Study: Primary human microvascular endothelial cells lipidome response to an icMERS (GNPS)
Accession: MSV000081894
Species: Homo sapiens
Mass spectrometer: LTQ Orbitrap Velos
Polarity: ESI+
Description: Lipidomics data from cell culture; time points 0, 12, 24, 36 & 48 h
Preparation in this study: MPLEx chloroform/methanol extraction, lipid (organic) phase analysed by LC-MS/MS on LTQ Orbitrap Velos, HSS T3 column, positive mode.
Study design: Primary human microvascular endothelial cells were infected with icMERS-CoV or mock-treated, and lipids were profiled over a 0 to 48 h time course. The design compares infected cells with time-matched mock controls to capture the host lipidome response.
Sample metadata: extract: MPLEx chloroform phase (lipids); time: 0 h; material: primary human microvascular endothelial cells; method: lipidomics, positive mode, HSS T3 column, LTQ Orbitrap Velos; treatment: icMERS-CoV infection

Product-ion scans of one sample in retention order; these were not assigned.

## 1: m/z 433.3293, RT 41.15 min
85.1144 44
99.0775 18
127.1189 79
141.0836 80
149.1199 7
275.1102 90
288.3262 8
289.1559 100
293.1578 18
307.1449 24

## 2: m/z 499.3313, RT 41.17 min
387.2068 24
443.2693 100
499.3315 17

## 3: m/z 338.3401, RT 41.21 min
212.2584 7
226.2555 7
240.2233 7
254.2760 7
268.2776 7
282.3293 8
303.3359 49
320.3239 7
321.3444 100

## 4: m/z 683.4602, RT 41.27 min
314.3065 14
429.0526 6
623.8190 8
624.5196 41
625.6584 4
638.6018 5
665.3770 15
666.3375 100

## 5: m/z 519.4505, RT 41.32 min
364.3413 9
365.4181 8
405.2694 9
406.3651 56
407.3467 100
501.4690 26
504.5488 17

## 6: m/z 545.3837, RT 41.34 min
123.0572 5
279.1453 5
306.1302 5
307.1899 6
403.1328 5
432.4930 7
433.3606 7
443.5056 5
457.4833 8
459.3097 12
471.2785 30
482.5380 5
485.3505 6
487.6766 8
489.3416 100
499.5482 9
500.4175 30
502.4408 10
509.5806 14
526.6182 8
527.5073 94
528.4781 18

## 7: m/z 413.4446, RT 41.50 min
189.1779 11
245.2153 14
246.0926 5
255.2257 6
269.2887 10
283.3052 28
301.1395 50
302.2265 15
312.8840 7
325.3021 9
329.3258 8
331.3269 5
339.2497 8
353.4000 28
356.6861 6
357.3185 25
358.3814 9
366.4130 29
367.3387 24
395.3554 100
396.4478 44
397.3502 8

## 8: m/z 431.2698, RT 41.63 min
314.3838 14
375.2406 100
375.9279 4
413.3262 5

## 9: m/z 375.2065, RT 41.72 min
263.0823 17
319.1447 71
375.2068 100

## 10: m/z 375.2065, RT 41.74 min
319.1618 100
320.1179 10
357.2814 6

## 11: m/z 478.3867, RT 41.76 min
433.3000 100
460.4401 6

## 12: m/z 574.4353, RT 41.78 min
255.1614 6
294.3036 4
337.3371 7
349.4063 5
359.4323 4
415.2982 4
420.3851 26
469.4401 8
476.4034 8
487.3123 37
489.3017 4
511.4482 4
514.5556 4
516.3347 6
516.9812 5
518.3041 26
529.4761 8
531.6536 8
538.9599 8
555.6238 16
556.5135 100
557.4435 29

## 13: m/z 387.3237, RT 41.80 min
173.1227 11
201.1180 100
217.1691 6
219.1452 10
243.1809 8
369.3138 11

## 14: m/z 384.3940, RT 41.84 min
310.3085 31
323.3298 33
324.3604 12
335.8650 4
342.3711 5
366.3716 100

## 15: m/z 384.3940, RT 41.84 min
366.4008 100
367.4181 7

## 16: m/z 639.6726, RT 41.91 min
314.3126 69
326.3770 17
327.1980 10
339.3958 13
353.3097 22
365.1914 7
523.3550 10
525.4678 9
527.7192 10
536.4760 8
538.8935 8
563.6100 12
576.3610 14
579.5158 7
581.4044 63
582.3518 7
583.3785 100
584.3416 31
594.3191 19
603.5142 11
621.5301 65
622.5313 50

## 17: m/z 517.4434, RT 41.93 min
363.3361 15
405.3278 100
445.4339 4
502.4370 13

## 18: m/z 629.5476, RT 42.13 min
271.2084 7
314.3568 51
315.3601 67
316.3542 16
341.2666 100
342.2777 14
343.3580 8
345.2665 6
517.4131 10
611.5294 5
612.5321 5

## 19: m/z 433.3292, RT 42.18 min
99.0928 19
127.0991 62
141.1057 71
149.0411 17
275.1088 100
289.0762 89
293.1403 25
307.1555 25
415.4928 7

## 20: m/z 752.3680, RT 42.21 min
184.0380 100
364.3641 5
480.4236 4
496.3477 6
497.4408 14
498.3983 10
611.6758 5
654.5715 7
665.4429 14
689.6102 5
693.6475 5
694.5258 6
696.4863 5
707.5974 36
717.5716 11
734.6342 15
735.5695 15

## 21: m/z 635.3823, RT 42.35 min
457.2834 29
513.3295 10
523.2389 4
579.3608 100

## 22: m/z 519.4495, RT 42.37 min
363.3920 6
364.3588 12
365.3694 13
405.4236 11
406.3426 68
407.3646 100
447.4972 5
463.2520 6
501.5287 31
504.4952 20

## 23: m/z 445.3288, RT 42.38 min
132.1378 100
149.0229 19
149.0595 5
193.0851 8
314.3408 40
333.2753 12

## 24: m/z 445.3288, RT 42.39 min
99.1305 11
132.1311 83
139.0926 60
149.0296 8
167.1127 5
189.1714 7
277.2977 5
287.2263 26
289.0928 41
305.2312 17
307.1930 72
314.3434 100
319.3740 4
333.3205 12
389.3016 11
427.4071 54
429.2579 12

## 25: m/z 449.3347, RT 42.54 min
109.0864 8
123.0878 18
137.1485 5
151.1283 10
165.1822 9
179.2251 5
193.2426 5
263.2883 5
289.3291 5
290.2921 5
291.2952 6
308.3257 11
309.3215 11
375.4012 4
389.4270 6
391.4726 15
392.3022 5
393.4207 19
407.4392 5
413.4099 7
431.4419 100
432.1765 8

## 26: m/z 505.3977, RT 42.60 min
351.4199 5
377.3606 6
393.3269 6
407.2574 7
445.4577 6
447.5250 11
448.4391 19
449.3148 74
459.5272 6
469.6545 11
487.4590 100
488.3004 12

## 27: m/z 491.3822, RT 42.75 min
109.1381 5
123.1381 5
431.3894 7
433.4161 14
435.4103 14
445.4479 11
446.3813 10
455.5381 5
463.5450 6
473.4729 100
474.4569 7

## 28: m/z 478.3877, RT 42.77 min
432.3067 4
433.3365 100
460.4212 8

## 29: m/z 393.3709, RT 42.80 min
95.0849 70
97.1005 42
109.1007 97
111.1164 41
113.0592 65
123.0798 16
123.1164 100
137.0957 25
137.1321 87
141.0905 22
151.1113 19
151.1478 37
155.1064 28
165.1267 23
165.1634 28
179.1421 20
179.1792 23
183.1373 65
207.1730 19
375.3607 23
376.2591 30
393.3682 60

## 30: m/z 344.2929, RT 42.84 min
289.0951 88
327.2554 100

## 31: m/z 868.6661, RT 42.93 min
227.1396 76
255.1870 100
683.5991 10
851.7111 8

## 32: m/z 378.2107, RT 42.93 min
93.8694 67
95.0847 100
97.0642 72
109.1012 83
123.1153 92
138.0267 68
258.3254 68
348.0736 57

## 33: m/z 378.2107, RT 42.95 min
97.1122 8
99.0753 17
109.1120 7
111.0566 12
113.1228 8
115.1356 21
123.1365 14
125.1616 15
149.0818 10
191.2189 15
238.1874 10
248.3024 6
274.9780 8
308.3543 8
319.6906 8
320.3704 8
333.3293 15
342.4126 7
343.1895 9
348.4211 25
360.4270 100
361.2924 29

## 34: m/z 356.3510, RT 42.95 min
100.1120 1
285.2964 1
294.3152 2
296.3307 1
300.3253 2
308.3303 1
326.3407 16
338.3460 3
338.3743 3
339.3246 8
356.3534 100

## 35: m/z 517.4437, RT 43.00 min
363.3669 15
405.3299 100
445.4373 4
502.4539 12

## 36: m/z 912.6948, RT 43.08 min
227.1735 70
255.2231 100
283.1009 9
387.3592 4
652.6436 22
895.7494 8

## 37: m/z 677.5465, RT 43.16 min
184.0728 100
185.0763 29
186.0770 13

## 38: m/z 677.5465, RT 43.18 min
184.1015 100
185.0936 33
186.0636 17
659.6649 19

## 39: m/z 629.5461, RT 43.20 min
271.1834 7
314.3293 23
315.3241 33
316.3337 11
341.2668 100
342.2795 15
343.3010 7
345.2473 7
517.4584 6
611.6322 6

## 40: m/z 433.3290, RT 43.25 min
99.1317 20
127.1200 61
141.1179 73
149.0294 42
275.1028 100
289.1211 87
293.1765 32
307.2388 29
415.4407 12

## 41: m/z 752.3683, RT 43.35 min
184.0291 100
392.4114 8
496.4506 10
497.5448 15
498.5177 4
567.6083 4
611.6049 5
673.3286 5
693.5678 7
694.8225 5
707.4059 9
717.7650 4
734.3123 6
735.4348 12

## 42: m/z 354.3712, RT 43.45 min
277.3276 9
284.3046 100
295.3413 32
318.3958 10
337.4013 11

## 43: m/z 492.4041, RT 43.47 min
437.2401 4
447.4695 14
448.3619 100
475.4236 27

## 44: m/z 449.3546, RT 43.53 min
83.1176 6
85.1086 29
109.0452 6
123.0669 14
137.1099 4
141.1504 49
142.1038 36
143.1622 8
149.1176 5
151.1047 5
165.2166 5
167.0559 5
289.2079 10
290.1484 27
291.1132 33
307.3055 15
308.1675 44
309.1808 47
391.4246 14
393.4059 8
413.4592 7
431.4042 100

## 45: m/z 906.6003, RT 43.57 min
283.1086 21
287.0454 11
625.5617 7
646.6854 18
647.6325 100
665.5431 6
808.5411 6
819.6265 6
820.6155 5
888.7234 10
889.9103 6

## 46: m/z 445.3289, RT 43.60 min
132.1378 100
149.0227 20
149.0588 5
314.3406 42
389.2209 13
427.3564 5

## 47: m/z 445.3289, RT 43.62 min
81.0976 4
83.0952 12
85.0910 16
99.1218 15
132.1008 93
139.1081 100
141.1043 52
149.0655 11
189.2054 11
287.0688 57
289.1710 77
305.1608 11
307.2851 82
314.3795 99
319.2156 10
387.4575 5
389.2237 59
427.4077 75
428.3484 13
429.1287 29

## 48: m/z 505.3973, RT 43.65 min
305.2495 4
407.4139 5
417.4766 7
431.3635 5
449.1842 19
459.5566 13
487.4187 100
488.3362 6

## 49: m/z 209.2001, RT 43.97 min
139.1644 7
149.0013 99
163.1405 4
167.0632 66
191.0972 100

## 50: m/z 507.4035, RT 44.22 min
448.4484 4
451.4145 7
461.5291 5
489.5150 100
490.4976 7

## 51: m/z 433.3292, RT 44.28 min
85.1071 39
99.0935 17
127.0695 54
141.0742 67
148.9738 36
195.1061 5
275.0377 100
289.0983 92
293.1279 18
307.1536 21
415.3999 9

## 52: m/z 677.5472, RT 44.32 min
184.0728 100
185.0763 29
186.0771 13

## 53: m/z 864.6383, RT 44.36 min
227.1607 77
255.1998 100
283.3144 4
487.3659 4
679.6185 12
846.9453 7
847.6561 29

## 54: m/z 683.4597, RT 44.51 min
184.0184 10
379.2769 10
421.4010 9
429.0800 34
542.5735 9
551.5842 9
552.7769 19
571.6547 15
607.5915 10
609.3768 9
623.7642 24
624.5823 28
625.2831 17
626.4033 9
630.5851 9
634.3909 12
637.7947 8
647.5465 9
648.5788 14
653.7075 12
665.9373 100
675.0457 9

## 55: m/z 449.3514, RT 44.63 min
86.1224 17
99.1004 31
100.1216 14
109.0485 5
141.1241 100
142.1159 73
143.1060 26
149.0388 6
151.0972 7
165.1313 5
289.1855 28
290.1933 70
291.1365 84
307.2296 16
308.1972 45
309.2090 49
431.4169 53

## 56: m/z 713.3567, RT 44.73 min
184.0619 100
185.1591 13
650.4088 8
654.4938 36
678.4249 4
695.7719 14
696.3997 70

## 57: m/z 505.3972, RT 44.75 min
123.0801 31
174.0483 31
179.1898 39
225.0521 63
226.2322 34
265.1539 53
291.3289 97
293.2983 35
303.3579 33
341.4169 54
347.4270 32
401.3898 38
405.4482 44
417.3688 42
442.4497 35
445.2257 34
449.5285 100
459.6729 52
469.7126 97
473.4829 28
481.9161 62
490.5255 32

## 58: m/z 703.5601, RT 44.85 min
184.0583 100
185.0188 29
186.0081 11
685.5589 17

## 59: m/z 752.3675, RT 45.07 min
184.0311 100
185.1792 4
284.3377 9
364.2384 10
389.3148 6
390.3000 6
392.3944 8
496.4747 5
497.3591 5
498.5434 6
605.6310 7
607.0814 4
610.3566 4
611.6622 9
665.5604 9
689.6638 5
692.6045 6
693.5979 12
717.6893 7
732.6830 5
734.7892 16
735.5983 14

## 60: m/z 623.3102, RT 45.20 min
227.2056 9
228.2821 7
267.2057 45
309.3399 7
322.0135 31
567.3766 44
604.8304 6
605.6667 27
606.3552 100

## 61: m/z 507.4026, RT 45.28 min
451.4142 4
471.5466 12
489.4812 100
490.4485 7

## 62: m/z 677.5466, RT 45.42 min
184.0729 100
185.0765 30
186.0771 13

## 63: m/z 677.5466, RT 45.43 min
184.0499 100
185.0758 25
186.2086 12
659.6250 13
